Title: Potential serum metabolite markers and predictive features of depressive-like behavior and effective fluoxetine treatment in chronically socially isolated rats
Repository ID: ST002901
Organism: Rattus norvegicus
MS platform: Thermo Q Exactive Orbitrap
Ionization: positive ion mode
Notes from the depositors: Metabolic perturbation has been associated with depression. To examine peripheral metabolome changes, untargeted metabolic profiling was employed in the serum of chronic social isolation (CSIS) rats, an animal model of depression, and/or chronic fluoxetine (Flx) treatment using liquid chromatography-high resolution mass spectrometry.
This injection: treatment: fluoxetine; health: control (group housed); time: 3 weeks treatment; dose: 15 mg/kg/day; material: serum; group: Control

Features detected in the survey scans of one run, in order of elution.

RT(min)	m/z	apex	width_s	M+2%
10.39	171.149	2.1e5	23	-
10.39	197.000	2.0e5	20	-
10.39	262.128	1.9e5	16	-
10.39	758.567	1.8e5	20	-
10.39	216.123	1.6e5	20	-
10.39	297.144	1.6e5	20	-
10.39	525.372	1.4e5	20	-
10.39	180.021	1.1e5	20	-
10.39	188.091	8.3e4	13	-
10.39	84.044	7.7e4	23	-
10.39	184.985	7.3e4	13	-
10.45	176.011	5.1e5	17	-
10.45	134.081	4.2e5	20	-
10.45	280.138	3.2e5	20	-
10.45	194.117	3.0e5	26	-
10.45	86.060	2.2e5	20	-
10.45	204.123	2.1e5	23	-
10.45	146.117	1.6e5	17	-
10.45	204.134	1.2e5	13	-
10.45	189.052	1.1e5	17	-
10.45	76.076	7.9e4	33	-
10.45	132.055	6.6e4	27	-
10.45	83.069	5.1e4	27	-
10.50	196.073	6.6e5	17	-
10.50	233.078	2.2e5	27	-
10.50	191.982	1.9e5	17	-
10.50	558.294	7.3e4	20	-
10.50	256.982	5.5e4	17	-
10.50	240.106	4.5e4	20	-
10.56	114.892	5.1e5	20	-
10.56	179.982	2.2e5	13	-
10.56	79.987	1.9e5	13	-
10.56	259.092	1.9e5	13	-
10.56	190.912	1.8e5	20	-
10.56	196.857	1.8e5	20	-
10.56	534.294	1.8e5	23	-
10.56	106.950	9.6e4	27	-
10.56	116.891	9.4e4	17	-
10.56	198.854	9.0e4	20	-
10.56	81.047	5.5e4	23	-
10.56	302.987	5.4e4	20	-
10.56	192.101	4.4e4	23	-
10.56	315.156	4.4e4	17	-
10.56	289.140	4.3e4	17	-
10.62	162.112	1.4e6	17	-
10.62	280.818	7.3e5	20	-
10.62	630.688	7.3e5	13	-
10.62	122.920	5.0e5	13	-
10.62	210.882	5.0e5	17	-
10.62	282.815	4.5e5	17	-
10.62	220.901	4.4e5	13	-
10.62	79.992	4.1e5	17	-
10.62	378.803	4.0e5	13	-
10.62	472.785	3.4e5	13	-
10.62	448.740	3.0e5	13	-
10.62	532.702	2.6e5	17	-
10.62	80.987	2.3e5	17	-
10.62	122.928	2.3e5	13	-
10.62	364.779	2.2e5	17	-
10.62	534.699	2.1e5	13	-
10.62	450.738	2.1e5	20	-
10.62	526.756	2.0e5	17	-
10.62	388.823	1.9e5	13	-
10.62	442.795	1.9e5	17	-
10.62	334.873	1.8e5	13	-
10.62	358.834	1.8e5	17	-
10.62	122.930	1.6e5	13	-
10.62	380.878	1.5e5	13	-
10.62	618.660	1.5e5	13	-
10.62	616.662	1.5e5	13	-
10.62	72.710	1.4e5	13	-
10.62	502.795	1.3e5	13	-
10.62	164.935	1.3e5	17	-
10.62	418.834	1.3e5	13	-
10.62	296.917	1.3e5	17	-
10.62	122.917	1.3e5	13	-
10.62	366.776	1.3e5	17	-
10.62	610.717	1.2e5	17	-
10.62	168.949	1.1e5	13	-
10.62	702.621	1.1e5	13	-
10.62	284.813	9.5e4	17	-
10.62	700.623	8.8e4	13	-
10.62	536.697	7.9e4	13	-
10.62	122.932	7.7e4	13	-
10.62	528.755	6.4e4	13	-
10.62	452.736	6.2e4	13	-
10.62	335.003	6.1e4	13	-
10.62	784.583	6.1e4	20	-
10.62	219.026	5.2e4	20	-
10.62	672.716	4.9e4	13	-
10.62	612.716	4.6e4	13	-
10.62	360.832	4.4e4	13	-
10.62	92.110	4.0e4	20	-
10.62	247.094	3.9e4	20	-
10.62	198.071	3.5e4	17	-
10.62	156.102	3.3e4	23	-
10.62	226.971	3.1e4	13	-
10.62	704.618	2.7e4	13	-
10.62	109.071	2.7e4	17	-
10.62	96.057	2.4e4	17	-
10.67	294.842	1.4e6	17	-
10.67	878.575	1.2e6	10	-
10.67	462.765	1.1e6	13	-
10.67	546.726	1.1e6	13	-
10.67	880.573	1.0e6	10	-
10.67	166.950	7.3e5	17	-
10.67	714.649	6.6e5	13	-
10.67	212.956	5.7e5	20	-
10.67	304.862	5.3e5	13	-
10.67	126.921	3.9e5	17	-
10.67	274.873	3.7e5	20	-
10.67	136.940	3.7e5	17	-
10.67	556.746	3.6e5	13	-
10.67	163.097	3.4e5	17	-
10.67	882.571	3.1e5	10	-
10.67	121.016	2.5e5	13	-
10.67	140.082	1.6e5	13	-
10.67	474.783	1.4e5	13	-
10.67	352.815	1.2e5	10	-
10.67	83.068	9.9e4	43	-
10.67	464.839	8.7e4	17	-
10.67	268.854	7.8e4	17	-
10.67	214.954	7.7e4	20	-
10.67	83.053	7.6e4	13	-
10.67	250.912	7.1e4	13	-
10.67	139.914	5.3e4	20	-
10.67	85.061	3.8e4	23	-
10.73	127.050	2.5e5	13	-
10.73	219.133	2.2e5	20	-
10.73	176.113	4.6e4	17	-
10.73	222.114	3.9e4	23	-
10.78	146.165	6.1e4	23	-
10.84	158.117	1.3e6	29	-
10.84	144.982	9.5e5	26	51
10.84	166.086	8.9e5	20	-
10.84	123.085	7.6e5	33	-
10.84	125.015	5.1e5	26	-
10.84	82.048	4.0e5	309	-
10.84	86.060	3.3e5	23	-
10.84	245.149	3.2e5	20	-
10.89	162.098	1.4e6	16	-
10.89	162.129	1.3e6	16	-
10.89	162.096	1.0e6	16	-
10.89	426.215	6.4e5	13	-
10.89	70.065	5.9e5	23	-
10.89	85.027	2.5e5	16	-
10.89	138.995	2.0e5	19	-
10.89	136.075	1.2e5	23	-
10.89	544.338	1.1e5	23	-
10.89	76.039	7.4e4	23	-
10.94	104.070	7.7e5	29	-
10.94	144.065	6.7e5	19	-
10.94	134.081	6.0e5	13	-
10.94	361.172	5.5e5	13	-
10.94	60.080	4.9e5	16	-
10.94	83.058	4.5e5	40	-
10.94	85.028	3.5e5	10	-
10.94	100.111	3.1e5	16	-
10.94	139.119	2.4e5	59	-
10.94	81.043	1.1e5	23	-
10.94	83.048	7.3e4	23	-
11.00	162.099	1.4e6	16	-
11.00	162.090	1.4e6	16	-
11.00	182.985	7.9e5	19	-
11.00	83.058	6.7e5	19	-
11.00	60.081	6.2e5	16	-
11.00	162.077	4.2e5	13	-
11.00	162.131	4.2e5	19	-
11.00	79.029	4.1e5	120	-
11.00	94.052	3.0e5	59	-
11.00	154.990	2.4e5	19	-
11.00	197.001	2.2e5	19	-
11.00	82.042	1.1e5	26	-
11.00	114.055	1.1e5	16	-
11.00	126.055	1.0e5	23	-
11.00	83.051	1.0e5	29	-
11.00	79.042	9.2e4	23	-
11.00	73.088	8.2e4	19	-
11.00	69.045	7.8e4	29	-
11.05	241.154	1.1e6	13	-
11.05	158.100	7.7e5	16	-
11.05	130.159	5.5e5	56	-
11.05	83.065	1.4e5	39	-
11.11	143.048	8.8e5	10	-
11.11	88.076	5.0e5	16	-
11.11	60.056	4.0e5	13	-
11.16	64.015	1.5e6	26	-
11.16	132.065	1.5e6	16	-
11.16	218.919	2.1e5	49	-
11.16	82.945	1.1e5	49	-
11.21	716.878	1.5e6	39	-
11.21	270.977	1.5e6	52	-
11.21	106.039	1.5e6	39	-
11.21	65.013	1.3e6	32	-
11.21	432.917	1.2e6	45	-
11.21	105.045	9.6e5	42	-
11.21	158.957	7.4e5	16	-
11.21	158.958	6.0e5	42	-
11.21	64.019	5.5e5	45	-
11.21	675.876	5.4e5	32	-
11.21	532.894	5.2e5	32	-
11.21	216.922	4.7e5	49	-
11.21	406.952	4.6e5	45	-
11.21	64.010	4.2e5	32	-
11.21	610.914	3.4e5	45	-
11.21	105.036	3.3e5	19	-
11.21	542.926	3.1e5	45	-
11.21	513.919	2.9e5	42	-
11.21	105.053	2.2e5	39	-
11.21	64.030	2.1e5	36	-
11.21	853.855	2.1e5	26	-
11.21	91.950	2.1e5	52	-
11.21	107.727	2.1e5	39	-
11.21	464.907	2.0e5	29	-
11.21	162.050	1.8e5	16	-
11.21	785.868	1.7e5	36	-
11.21	133.000	1.4e5	32	-
11.21	149.018	1.2e5	49	-
11.21	148.935	1.2e5	42	-
11.21	637.883	1.1e5	36	-
11.27	226.942	1.7e6	42	-
11.27	199.990	1.6e6	36	-
11.27	160.968	7.0e5	45	-
11.27	82.026	5.1e5	36	-
11.27	294.931	5.1e5	13	-
11.27	90.973	4.3e5	20	-
11.27	226.933	3.4e5	32	-
11.27	649.894	3.0e5	36	-
11.27	105.049	2.1e5	23	-
11.27	132.008	2.0e5	16	-
11.27	642.385	1.4e5	23	-
11.27	291.166	1.4e5	36	-
11.27	62.982	1.3e5	32	-
11.27	105.071	9.6e4	45	-
11.32	881.878	1.5e6	13	-
11.32	74.060	1.4e6	13	-
11.32	105.046	1.4e6	39	-
11.32	94.062	1.4e6	10	-
11.32	690.390	1.2e6	13	-
11.32	724.383	9.6e5	13	-
11.32	102.055	9.2e5	16	-
11.32	131.081	7.7e5	19	-
11.32	90.980	7.6e5	32	-
11.32	622.402	7.5e5	13	-
11.32	105.047	6.4e5	36	-
11.32	517.982	6.2e5	10	-
11.32	205.056	5.9e5	10	-
11.32	671.402	5.6e5	13	-
11.32	146.019	4.4e5	32	-
11.32	158.971	4.3e5	45	-
11.32	314.019	4.3e5	10	-
11.32	90.981	4.1e5	20	-
11.32	125.076	3.8e5	29	-
11.32	362.907	3.7e5	39	-
11.32	841.369	3.3e5	19	-
11.32	64.022	3.3e5	42	-
11.32	64.012	2.7e5	32	-
11.32	656.895	2.6e5	16	-
11.32	202.990	2.3e5	49	-
11.32	64.011	2.3e5	39	-
11.32	160.034	2.3e5	23	-
11.32	176.066	2.0e5	23	-
11.32	567.390	1.9e5	36	-
11.32	90.970	1.7e5	29	-
11.32	526.932	1.7e5	26	-
11.32	64.002	1.5e5	13	-
11.32	62.986	1.2e5	42	-
11.32	64.024	1.1e5	26	-
11.38	104.992	1.3e6	45	-
11.38	133.006	1.1e6	49	-
11.38	241.154	7.3e5	16	-
11.38	445.932	3.6e5	42	-
11.38	430.944	3.0e5	42	-
11.38	158.954	2.5e5	29	-
11.38	132.987	1.7e5	39	-
11.38	203.052	1.5e5	20	-
11.38	676.378	1.5e5	29	-
11.38	514.921	1.2e5	36	-
11.43	114.066	1.6e6	55	-
11.43	355.046	1.4e6	13	-
11.43	287.059	8.2e5	13	-
11.43	226.936	6.0e5	32	-
11.43	703.364	5.9e5	32	-
11.43	813.381	5.2e5	16	-
11.43	745.392	4.6e5	16	-
11.43	601.384	3.6e5	36	-
11.43	581.906	3.3e5	42	-
11.43	573.895	2.5e5	36	-
11.43	90.730	2.3e5	42	-
11.43	64.009	1.8e5	32	-
11.43	93.203	1.8e5	29	-
11.43	90.986	1.3e5	39	-
11.43	64.008	1.2e5	39	-
11.43	64.004	7.2e4	19	-
11.49	771.351	7.0e5	36	-
11.49	669.370	6.7e5	23	-
11.49	777.856	6.6e5	26	-
11.49	873.332	6.6e5	19	-
11.49	64.021	2.8e5	36	-
11.49	105.030	2.2e5	36	-
11.49	85.649	2.1e5	29	-
11.54	784.865	1.1e6	39	-
11.54	805.344	7.6e5	23	-
11.54	811.851	7.6e5	32	-
11.54	737.358	7.0e5	23	-
11.54	709.870	6.6e5	32	-
11.54	635.376	5.6e5	36	-
11.54	839.338	5.4e5	32	-
11.54	879.838	3.7e5	26	-
11.54	166.084	3.2e5	32	-
11.54	744.365	1.6e5	36	-
11.54	226.929	1.6e5	23	-
11.54	566.934	1.5e5	23	-
11.54	880.340	1.3e5	29	-
11.54	227.042	8.3e4	23	-
11.59	153.991	1.5e6	10	-
11.59	140.068	1.2e6	19	-
11.59	289.965	1.0e6	10	-
11.59	110.027	8.1e5	10	-
11.59	70.541	6.2e5	13	-
11.59	294.932	3.8e5	32	-
11.59	90.981	2.7e5	39	-
11.59	746.887	1.9e5	45	-
11.59	594.918	1.7e5	39	-
11.59	105.055	1.5e5	45	-
11.59	64.003	1.5e5	39	-
11.59	180.099	1.5e5	29	-
11.59	122.084	1.3e5	108	-
11.59	141.720	9.5e4	20	-
11.65	217.104	3.7e5	52	-
11.65	83.057	3.3e5	10	-
11.65	778.358	1.8e5	39	-
11.65	136.006	1.1e5	23	-
11.65	60.081	7.1e4	148	-
11.70	689.916	1.4e6	10	-
11.70	757.904	1.1e6	10	-
11.70	64.018	1.1e6	29	-
11.70	825.891	9.2e5	10	-
11.70	198.038	7.7e5	10	-
11.70	220.020	7.6e5	10	-
11.70	288.007	7.0e5	10	-
11.70	154.074	4.7e5	10	-
11.70	730.890	1.9e5	36	-
11.70	662.903	1.4e5	20	-
11.70	296.008	1.2e5	13	-
11.70	90.986	9.5e4	23	-
11.70	107.043	6.4e4	16	-
11.75	260.011	8.0e5	10	-
11.75	151.048	7.8e5	13	-
11.75	219.097	5.1e5	10	-
11.75	130.063	2.7e5	13	-
11.75	90.981	1.7e5	23	-
11.81	231.170	8.8e5	13	-
11.81	83.058	5.5e5	23	-
11.81	365.105	2.8e5	13	-
11.81	239.013	2.0e5	32	-
11.81	433.092	1.8e5	10	-
11.81	678.901	1.8e5	29	-
11.81	273.167	9.6e4	19	-
11.81	372.880	9.4e4	19	-
11.81	121.974	6.5e4	16	-
11.86	885.941	7.3e5	13	-
11.86	875.452	7.0e5	13	-
11.86	863.958	6.9e5	10	-
11.86	852.967	5.4e5	13	-
11.86	875.953	3.3e5	16	-
11.86	420.884	2.4e5	49	-
11.86	242.925	1.8e5	16	-
11.86	284.909	1.2e5	19	-
11.86	241.029	1.1e5	29	-
11.86	304.894	1.1e5	26	-
11.86	316.983	9.0e4	23	-
11.86	124.039	8.8e4	29	-
11.91	235.066	7.4e5	16	-
11.91	203.052	3.0e5	10	-
11.91	186.106	2.8e5	13	-
11.91	240.079	8.0e4	79	-
11.97	255.977	1.0e6	16	-
11.97	213.084	7.7e5	13	-
11.97	191.102	7.7e5	13	-
11.97	191.029	4.1e5	13	-
11.97	79.042	1.4e5	19	-
11.97	284.330	5.1e4	136	-
11.97	83.081	5.1e4	29	-
12.02	117.066	1.2e6	10	-
12.02	192.037	6.9e5	13	-
12.02	187.990	2.6e5	13	-
12.02	178.071	2.5e5	13	-
12.02	304.149	2.4e5	10	-
12.02	80.049	1.9e5	19	-
12.02	125.071	1.7e5	16	-
12.02	209.054	1.6e5	109	-
12.02	83.053	1.3e5	26	-
12.02	125.076	7.4e4	29	-
12.02	229.154	4.3e4	39	-
12.08	221.110	1.2e6	320	5
12.08	113.107	1.1e6	16	-
12.08	123.085	9.7e5	29	-
12.08	167.056	8.1e5	10	-
12.08	130.159	6.1e5	52	-
